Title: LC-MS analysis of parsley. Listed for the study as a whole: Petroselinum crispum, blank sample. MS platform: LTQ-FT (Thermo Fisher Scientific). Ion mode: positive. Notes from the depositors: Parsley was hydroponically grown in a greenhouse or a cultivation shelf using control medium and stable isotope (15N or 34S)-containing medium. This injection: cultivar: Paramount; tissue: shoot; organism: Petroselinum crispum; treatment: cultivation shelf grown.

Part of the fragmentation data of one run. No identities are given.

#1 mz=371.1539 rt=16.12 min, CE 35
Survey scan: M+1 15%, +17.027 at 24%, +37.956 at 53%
117.9517:0.04|121.9072:0.07|129.0616:0.08|162.8264:0.10|173.1915:0.05|209.1266:0.29|237.0559:0.47|238.8531:0.11|251.2001:0.07|252.9432:0.07|254.9632:0.29|264.8743:0.09|266.1599:0.20|267.2951:0.08|280.9315:0.30|288.9183:0.20|290.1375:0.21|309.1474:0.37|310.7360:0.10|313.1725:0.07|315.9178:0.07|318.1211:0.09|325.1330:1.00|327.0037:0.10|352.4017:0.10|353.0614:0.32|354.2017:0.11|355.0573:0.17

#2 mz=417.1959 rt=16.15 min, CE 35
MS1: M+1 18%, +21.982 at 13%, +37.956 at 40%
144.9553:0.16|162.9417:0.24|173.1178:0.15|208.8727:0.26|227.1994:0.09|281.1594:0.19|284.0525:0.13|289.0554:0.08|292.8917:0.07|297.1814:0.25|303.2182:0.07|313.1891:0.46|318.2507:0.34|321.8065:0.11|324.8488:1.00|329.2784:0.15|342.8785:0.11|345.9386:0.13|349.9650:0.45|353.0706:0.18|355.0620:0.31|356.6911:0.25|370.8976:0.18|381.4533:0.22|397.1793:0.34|399.1552:0.56|400.2631:0.17|408.1123:0.49

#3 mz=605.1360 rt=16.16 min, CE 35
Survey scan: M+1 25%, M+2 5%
397.0224:1.00|471.0815:0.08

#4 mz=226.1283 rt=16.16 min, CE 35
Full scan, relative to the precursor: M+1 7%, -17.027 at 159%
144.1844:0.06|144.9165:0.10|148.0626:0.07|162.9368:1.00|165.9866:0.04|180.0206:0.26|182.0541:0.03|184.2329:0.06|185.0924:0.04|190.0177:0.04|198.1725:0.05

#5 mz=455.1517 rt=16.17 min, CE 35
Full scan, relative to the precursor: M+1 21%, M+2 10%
319.0398:0.03|349.1181:0.13|393.1346:0.06|419.1201:0.10|437.0289:1.00

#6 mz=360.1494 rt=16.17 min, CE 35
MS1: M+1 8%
127.0216:0.03|144.9697:0.04|180.0595:0.03|198.0167:0.06|255.9238:0.03|259.1207:0.03|276.6930:0.05|288.9220:0.18|307.0393:0.09|324.0063:0.09|324.8912:1.00|341.3658:0.05|342.7712:0.80

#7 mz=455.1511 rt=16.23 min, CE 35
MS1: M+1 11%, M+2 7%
319.0663:0.03|349.0504:0.14|350.9998:0.03|393.0791:0.07|409.0732:0.03|419.0409:0.11|437.0592:1.00

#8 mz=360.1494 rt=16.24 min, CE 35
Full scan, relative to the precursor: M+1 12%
127.0285:0.03|145.0219:0.03|162.9750:0.04|180.1203:0.07|198.0035:0.09|258.8519:0.05|276.7236:0.07|288.8036:0.19|296.1197:0.04|306.9549:0.12|323.9788:0.16|324.8970:1.00|341.2464:0.04|342.0736:0.09|342.9086:0.77

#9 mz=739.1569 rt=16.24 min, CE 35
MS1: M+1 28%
276.9601:0.38|308.2622:0.19|314.2627:0.88|396.1207:0.93|397.1978:0.50|435.2877:0.32|451.1253:0.46|486.8456:1.00|516.4446:0.26|547.1920:0.56|557.2274:0.77|604.8423:0.68|720.7853:0.87

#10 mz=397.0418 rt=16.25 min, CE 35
216.9520:0.05|248.9345:0.53|260.9787:0.62|263.0266:0.73|273.0038:0.13|278.9824:0.04|280.9571:0.49|289.1439:0.08|290.9818:0.05|306.3452:0.11|306.9980:1.00|309.0201:0.12|332.9711:0.04|335.1083:0.69|350.9988:0.64|360.3640:0.04|361.0632:0.08|379.0583:0.90

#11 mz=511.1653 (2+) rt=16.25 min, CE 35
165.0521:0.15|244.9893:0.13|319.1011:0.06|334.9977:0.18|337.1639:0.10|340.0442:0.14|349.0119:0.06|376.9911:0.46|392.9506:0.22|395.2386:0.35|406.9965:0.16|410.6581:0.18|413.2853:0.33|478.8892:0.14|493.1578:1.00|494.0869:0.08|502.5540:0.30

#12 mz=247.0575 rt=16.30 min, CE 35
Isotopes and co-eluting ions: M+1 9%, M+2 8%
85.9395:0.27|134.1048:0.05|144.9261:0.06|172.9463:0.04|175.0238:0.08|186.8671:0.11|187.9958:0.04|190.0603:0.04|191.1351:0.05|199.9223:0.04|201.0184:0.51|203.1253:0.03|219.2323:0.11|229.1177:1.00|231.9769:0.21

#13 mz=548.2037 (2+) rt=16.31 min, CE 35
296.5734:0.66|298.2215:0.44|326.0375:0.32|331.3007:0.14|362.2823:0.26|363.3027:0.64|372.3190:0.23|377.4453:0.41|415.3890:0.37|419.2670:0.15|428.2129:0.24|450.3353:0.36|476.1520:0.14|477.0228:1.00|485.5034:0.41|503.0364:0.39|519.1080:0.26|530.2918:0.93

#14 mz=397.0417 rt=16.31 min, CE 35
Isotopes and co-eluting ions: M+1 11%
217.0830:0.04|235.0462:0.03|248.9887:0.46|261.0668:0.54|262.9744:0.62|272.9673:0.09|278.8384:0.04|280.8915:0.43|289.0351:0.08|306.8847:1.00|308.9779:0.09|315.0657:0.05|333.0958:0.04|335.1166:0.65|351.0192:0.55|360.9819:0.11|379.0592:0.88

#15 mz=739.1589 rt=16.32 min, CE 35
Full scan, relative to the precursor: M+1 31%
337.0180:0.12|397.1355:0.50|456.4495:0.23|538.8947:0.39|546.8801:0.18|549.0279:0.16|573.0995:0.23|576.8015:0.29|605.1290:0.28|659.5518:0.18|670.6750:0.21|694.0048:0.26|707.3741:0.11|721.2678:1.00

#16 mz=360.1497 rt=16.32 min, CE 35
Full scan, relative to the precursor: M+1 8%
144.8383:0.05|180.0615:0.08|198.1085:0.05|258.8333:0.05|276.3033:0.06|289.0212:0.15|306.2138:0.06|307.1061:0.11|324.0418:0.15|324.9113:1.00|341.3941:0.10|342.8291:0.84

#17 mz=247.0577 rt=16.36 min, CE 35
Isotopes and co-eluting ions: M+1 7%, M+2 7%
86.0419:0.53|118.0303:0.03|141.0692:0.05|168.9272:0.08|172.8409:0.04|175.0041:0.08|176.9181:0.05|185.1398:0.12|187.0050:0.15|196.0487:0.07|200.9439:0.39|202.1203:0.03|205.1728:0.04|218.0199:0.07|219.0496:0.08|229.1661:1.00|232.0695:0.35|241.0324:0.09

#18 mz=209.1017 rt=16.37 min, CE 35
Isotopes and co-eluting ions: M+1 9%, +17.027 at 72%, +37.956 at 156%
145.0034:0.09|162.8578:1.00|167.0686:0.04|167.9955:0.05|181.0830:0.06|191.0370:0.23

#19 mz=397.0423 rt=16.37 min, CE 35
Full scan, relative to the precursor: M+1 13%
198.9807:0.03|217.0826:0.03|248.9757:0.51|260.9873:0.62|263.0224:0.71|272.9194:0.10|278.9937:0.03|280.8686:0.46|289.0900:0.10|291.0645:0.05|306.3129:0.10|306.9280:1.00|308.9903:0.09|323.0259:0.03|333.1071:0.06|335.0870:0.78|351.1255:0.57|360.9010:0.11|379.0285:0.88

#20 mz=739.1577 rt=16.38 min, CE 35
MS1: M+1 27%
268.9991:0.43|339.1941:0.30|397.0477:0.70|469.2534:0.11|516.8000:0.40|531.1544:0.16|549.4116:0.10|557.3467:0.27|573.1603:0.22|576.9527:0.74|587.0117:0.32|612.7972:1.00|618.0047:0.15|666.9780:0.20

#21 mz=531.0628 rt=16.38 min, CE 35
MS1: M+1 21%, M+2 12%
277.0399:0.07|307.0692:0.07|336.8649:0.04|369.0906:0.06|397.0417:1.00

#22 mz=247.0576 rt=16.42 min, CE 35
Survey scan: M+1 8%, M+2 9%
86.0008:0.24|167.1676:0.07|172.9710:0.03|175.1908:0.05|180.9824:0.03|185.0356:0.05|187.1352:0.07|200.9412:0.27|203.2328:0.09|211.0018:0.07|228.9583:1.00|232.1348:0.32

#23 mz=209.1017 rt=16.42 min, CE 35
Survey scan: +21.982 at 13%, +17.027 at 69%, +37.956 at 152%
144.9919:0.08|162.8654:1.00|167.1969:0.04|167.9526:0.07|181.0072:0.05|191.0564:0.24

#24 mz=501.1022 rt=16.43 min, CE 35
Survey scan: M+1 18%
279.3255:0.03|293.0600:0.51|321.1483:0.12|365.1147:0.06|367.0327:1.00|414.9353:0.03|455.1360:0.04

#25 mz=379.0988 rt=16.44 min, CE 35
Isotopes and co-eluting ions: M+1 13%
119.0137:0.13|130.0177:0.13|180.0232:0.16|181.1526:0.74|181.8904:0.34|231.0795:0.24|245.0995:0.26|263.0926:0.37|274.2189:0.48|276.9745:0.29|286.9854:0.17|288.9222:0.56|290.9508:0.20|301.1085:0.15|303.1072:0.34|306.8289:0.19|312.9694:0.70|317.0266:0.39|318.7095:0.19|319.3782:0.16|320.8682:0.37|331.2446:0.16|333.1505:0.47|335.1207:0.57|342.8503:0.23|350.8637:0.13|360.1477:0.15|361.1532:1.00

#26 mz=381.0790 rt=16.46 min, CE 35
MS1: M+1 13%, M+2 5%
130.0645:0.04|201.0328:0.26|219.1488:0.42|247.0327:0.11|251.1522:0.05|275.0116:0.04|291.3099:0.03|319.0793:0.22|321.9390:0.04|335.8857:0.03|337.1282:0.13|344.3395:0.03|345.0323:0.15|353.4015:0.04|361.8703:0.04|362.9851:1.00

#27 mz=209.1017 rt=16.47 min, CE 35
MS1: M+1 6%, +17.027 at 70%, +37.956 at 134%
144.9980:0.09|162.9672:1.00|167.1498:0.06|168.0570:0.07|177.0675:0.03|181.0502:0.06|191.0107:0.30

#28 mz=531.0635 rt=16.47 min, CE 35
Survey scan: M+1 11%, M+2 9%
277.0511:0.06|306.8716:0.09|336.7501:0.04|369.0573:0.06|397.0278:1.00

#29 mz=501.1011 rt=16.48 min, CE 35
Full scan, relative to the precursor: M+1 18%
246.8755:0.06|293.1158:0.42|306.8423:0.04|309.2561:0.05|321.0299:0.12|367.1971:1.00|397.0929:0.14|455.0393:0.06|455.7018:0.04

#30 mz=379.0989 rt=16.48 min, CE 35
181.0882:0.51|181.9708:0.08|215.8947:0.07|231.1575:0.14|236.0183:0.08|243.0736:0.07|245.1073:0.07|260.8623:0.07|264.8395:0.08|272.3004:0.08|276.2654:0.13|277.0153:0.14|282.1440:0.13|286.9454:0.06|287.9840:0.12|288.8564:0.08|313.2220:0.06|314.9764:0.09|317.0299:0.06|318.8284:0.11|332.1206:0.08|333.0474:0.14|335.1284:0.10|342.1130:0.08|343.2201:0.06|346.7343:0.07|360.2856:0.25|361.2319:1.00

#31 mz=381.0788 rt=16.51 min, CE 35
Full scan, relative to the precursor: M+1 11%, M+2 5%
130.1093:0.03|200.9156:0.17|219.0486:0.28|265.0196:0.05|277.0150:0.05|290.8499:0.09|319.0524:0.12|336.1610:0.04|337.1199:0.10|344.9849:0.16|363.0179:1.00

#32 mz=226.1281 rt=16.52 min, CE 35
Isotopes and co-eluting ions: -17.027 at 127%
162.8865:0.12|180.0269:0.03|208.1745:0.22|208.8695:1.00

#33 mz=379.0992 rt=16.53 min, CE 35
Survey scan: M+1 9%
126.9588:0.10|130.0055:0.10|181.0072:0.75|216.0910:0.13|217.0452:0.09|230.2151:0.07|245.2639:0.11|247.2384:0.13|254.8980:0.08|272.0931:0.12|273.9526:0.12|277.2049:0.24|281.1156:0.08|281.9256:0.13|284.1787:0.08|288.9928:0.20|291.0322:0.35|307.1395:0.09|313.1399:0.17|316.9881:0.12|318.8985:0.21|332.0945:0.13|332.9898:0.18|335.1147:0.16|343.4037:0.18|351.0368:0.16|360.4445:0.37|361.2135:1.00

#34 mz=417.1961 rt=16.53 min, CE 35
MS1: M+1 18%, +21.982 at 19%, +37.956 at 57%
209.1321:0.06|225.0574:0.28|228.2766:0.08|231.0636:0.17|242.8692:0.05|255.2484:0.34|260.3255:0.21|281.2405:0.14|283.1892:0.17|292.1536:0.13|294.7466:0.06|300.0239:0.12|301.1497:0.06|318.9721:0.13|324.3602:0.04|325.2256:0.08|326.1447:0.11|327.1851:0.22|329.1129:0.06|336.2126:0.12|342.9155:0.13|353.0746:0.13|362.2440:0.06|371.3476:0.16|374.1001:0.04|386.8863:0.31|399.1786:1.00|400.3265:0.19

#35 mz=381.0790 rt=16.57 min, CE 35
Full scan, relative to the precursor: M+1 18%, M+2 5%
201.1008:0.35|219.1259:0.32|247.0386:0.10|251.1868:0.05|275.0008:0.04|276.9871:0.08|289.1186:0.03|291.0135:0.10|319.1056:0.23|320.7470:0.07|335.9131:0.04|337.0101:0.08|345.1086:0.25|362.3570:0.11|363.1267:1.00|365.4344:0.03

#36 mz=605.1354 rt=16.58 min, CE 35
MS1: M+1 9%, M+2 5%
397.1921:1.00|471.1531:0.11

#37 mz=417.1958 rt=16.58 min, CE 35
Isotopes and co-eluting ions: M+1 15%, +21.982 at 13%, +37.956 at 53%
209.7765:0.07|227.1160:0.05|233.1453:0.22|249.0786:0.11|256.1248:0.18|270.1184:0.10|273.3171:0.07|283.1122:0.22|284.9370:0.04|291.1697:0.05|297.0754:0.18|302.2215:0.06|312.9613:0.45|319.6763:0.08|325.0956:0.10|326.2928:0.10|327.0931:0.67|329.3896:0.36|332.8338:0.15|358.2185:0.16|361.3067:0.05|371.0349:0.55|372.3157:0.25|376.1964:0.31|381.3337:0.33|389.0760:0.05|399.0746:1.00|400.0580:0.13

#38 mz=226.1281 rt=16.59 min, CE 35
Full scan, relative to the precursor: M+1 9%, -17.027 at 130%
162.8415:0.13|180.0944:0.05|208.2219:0.33|208.8793:1.00

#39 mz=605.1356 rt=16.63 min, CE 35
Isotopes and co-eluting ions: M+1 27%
397.1921:1.00|471.0876:0.04

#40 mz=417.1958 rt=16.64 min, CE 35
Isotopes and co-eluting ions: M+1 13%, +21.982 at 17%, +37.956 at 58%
133.1612:0.13|147.0633:0.13|190.2162:0.06|209.0702:0.12|214.2593:0.13|216.1065:0.09|231.1577:0.19|237.1285:0.13|245.0318:0.20|255.1365:0.19|258.2232:0.06|282.9591:0.05|297.1132:0.04|304.3261:0.04|313.1377:0.49|327.1483:0.17|329.1507:0.07|335.9574:0.28|342.9838:0.24|344.3721:0.05|353.1783:0.11|354.8532:0.37|370.9812:0.07|372.1411:0.08|380.9568:0.06|382.3001:0.16|399.1062:1.00|399.9294:0.19

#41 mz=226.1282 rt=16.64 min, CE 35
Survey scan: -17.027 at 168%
110.0751:0.03|119.9605:0.06|140.0671:0.09|145.1325:0.12|148.0177:0.05|152.0393:0.04|154.1642:0.04|163.0077:1.00|166.1658:0.09|168.0446:0.03|169.7986:0.05|178.0120:0.07|180.0369:0.54|181.9964:0.05|183.0060:0.04|184.0045:0.11|186.0625:0.05|190.1474:0.07|190.9504:0.15|194.9866:0.04|198.1749:0.14|200.0619:0.08|205.0962:0.07|210.1292:0.05|211.9440:0.04

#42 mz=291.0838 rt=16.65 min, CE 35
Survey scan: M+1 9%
229.0212:0.26|231.1685:0.03|244.9912:0.10|247.0639:0.03|255.0910:0.10|273.1301:1.00

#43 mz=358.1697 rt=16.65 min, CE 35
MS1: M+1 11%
114.9907:0.08|208.9898:0.16|225.9633:0.05|258.0872:0.06|258.8553:0.38|293.0917:0.03|295.1218:1.00|340.7130:0.69

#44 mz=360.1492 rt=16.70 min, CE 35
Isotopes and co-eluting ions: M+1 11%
127.0572:0.03|144.9844:0.04|163.0493:0.04|180.0716:0.07|197.9229:0.07|276.8090:0.08|288.7734:0.13|307.0771:0.12|323.6652:0.08|324.2661:0.07|324.9253:1.00|341.3173:0.04|342.3576:0.21|342.9928:0.58

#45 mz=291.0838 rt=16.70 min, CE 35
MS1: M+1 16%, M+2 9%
146.0161:0.03|175.0935:0.05|200.9731:0.05|229.0312:0.23|245.1482:0.07|254.9117:0.09|273.1428:1.00

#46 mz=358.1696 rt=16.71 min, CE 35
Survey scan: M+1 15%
114.8713:0.05|150.0583:0.03|178.9736:0.03|208.9626:0.12|225.8886:0.03|258.2198:0.06|258.8894:0.26|294.3506:0.09|295.0458:1.00|340.1430:0.37|340.8947:0.33

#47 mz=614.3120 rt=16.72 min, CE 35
208.8659:0.05|274.1309:0.05|355.1338:0.06|378.0229:0.07|392.0571:0.06|394.2682:0.03|416.2806:0.13|436.0856:0.16|438.0816:1.00|439.0895:0.26|443.9387:0.08|452.1436:0.07|452.7637:0.05|461.0139:0.04|465.7600:0.29|476.0759:0.10|478.0193:0.09|480.0229:0.33|481.5204:0.12|493.2402:0.04|497.1969:0.08|510.2163:0.14|567.9764:0.10|570.7003:0.07|596.0682:0.05|601.6529:0.13

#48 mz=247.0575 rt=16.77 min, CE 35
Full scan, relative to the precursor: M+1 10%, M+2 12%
86.0105:0.08|141.1291:0.05|145.1829:0.03|151.0358:0.07|173.1229:0.03|179.1815:0.04|186.9832:0.11|189.0110:0.03|199.0647:0.07|201.0154:0.45|202.2148:0.04|204.9903:0.04|211.2138:0.04|219.0540:0.08|227.9427:0.03|229.1169:1.00|232.0325:0.26

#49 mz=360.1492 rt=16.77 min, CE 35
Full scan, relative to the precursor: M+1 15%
126.9715:0.04|144.9030:0.05|162.9678:0.06|179.9540:0.03|258.9793:0.03|288.8290:0.19|306.3159:0.06|307.0722:0.08|324.1984:0.04|324.9153:1.00|342.3879:0.34|343.0461:0.57

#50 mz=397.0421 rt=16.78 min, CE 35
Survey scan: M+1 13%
216.9094:0.04|248.9652:0.45|261.0106:0.44|262.9117:0.60|273.0260:0.11|277.0748:0.03|280.9660:0.35|288.9988:0.07|290.9876:0.04|306.9445:1.00|308.9719:0.09|333.1397:0.04|335.0271:0.56|351.0316:0.48|360.8840:0.09|379.0407:0.70

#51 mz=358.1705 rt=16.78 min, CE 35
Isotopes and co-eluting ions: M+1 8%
114.9439:0.06|209.0325:0.11|226.1214:0.04|228.9952:0.04|258.0211:0.07|258.8567:0.28|294.8194:1.00|339.2421:0.08
